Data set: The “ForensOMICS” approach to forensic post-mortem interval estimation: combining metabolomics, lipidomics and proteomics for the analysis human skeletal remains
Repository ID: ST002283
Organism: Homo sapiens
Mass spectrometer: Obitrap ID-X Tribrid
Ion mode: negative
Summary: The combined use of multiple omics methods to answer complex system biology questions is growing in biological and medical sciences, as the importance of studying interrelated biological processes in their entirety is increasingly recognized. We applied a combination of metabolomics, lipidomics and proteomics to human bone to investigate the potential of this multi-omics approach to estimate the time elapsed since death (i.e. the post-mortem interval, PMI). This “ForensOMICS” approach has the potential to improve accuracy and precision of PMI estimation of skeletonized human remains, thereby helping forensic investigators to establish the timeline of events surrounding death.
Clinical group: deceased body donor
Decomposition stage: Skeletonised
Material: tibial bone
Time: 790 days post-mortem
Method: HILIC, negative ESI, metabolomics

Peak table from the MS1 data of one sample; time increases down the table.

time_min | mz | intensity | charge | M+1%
12.07 | 1150.878 | 2.1e4 | - | -
12.08 | 688.765 | 2.3e4 | - | -
12.08 | 770.714 | 2.2e4 | - | -
12.08 | 1028.685 | 2.2e4 | - | -
12.08 | 414.880 | 2.1e4 | - | -
12.09 | 991.637 | 4.0e4 | - | -
12.09 | 683.504 | 2.5e4 | - | -
12.10 | 618.844 | 3.4e4 | - | -
12.10 | 780.742 | 3.0e4 | 1 | 67
12.10 | 919.598 | 2.5e4 | 1 | 72
12.10 | 634.888 | 2.3e4 | - | -
12.10 | 763.458 | 2.1e4 | - | -
12.12 | 853.605 | 3.7e4 | 1 | 57
12.12 | 1109.854 | 2.5e4 | - | -
12.12 | 1067.807 | 2.4e4 | - | -
12.12 | 1033.682 | 2.7e4 | - | -
12.12 | 722.405 | 2.5e4 | - | -
12.12 | 948.649 | 2.5e4 | - | -
12.12 | 685.340 | 2.3e4 | - | -
12.13 | 903.599 | 6.1e4 | - | -
12.13 | 1070.729 | 2.9e4 | - | -
12.13 | 1035.680 | 2.8e4 | - | -
12.15 | 411.285 | 3.1e4 | - | -
12.17 | 852.603 | 5.2e4 | - | -
12.17 | 1088.747 | 2.9e4 | - | -
12.17 | 901.638 | 2.5e4 | - | -
12.17 | 477.341 | 2.3e4 | - | -
12.17 | 1079.837 | 2.2e4 | - | -
12.19 | 904.601 | 4.8e4 | 1 | 66
12.19 | 1099.980 | 2.6e4 | - | -
12.20 | 946.648 | 9.8e4 | - | -
12.20 | 1005.795 | 4.4e4 | - | -
12.20 | 992.639 | 3.5e4 | 1 | 54
12.20 | 1052.798 | 2.8e4 | - | -
12.20 | 1056.776 | 2.4e4 | - | -
12.21 | 1007.821 | 2.3e4 | - | -
12.21 | 364.937 | 2.1e4 | - | -
12.22 | 987.693 | 6.4e4 | - | -
12.22 | 936.696 | 6.0e4 | - | -
12.22 | 1086.745 | 3.8e4 | - | -
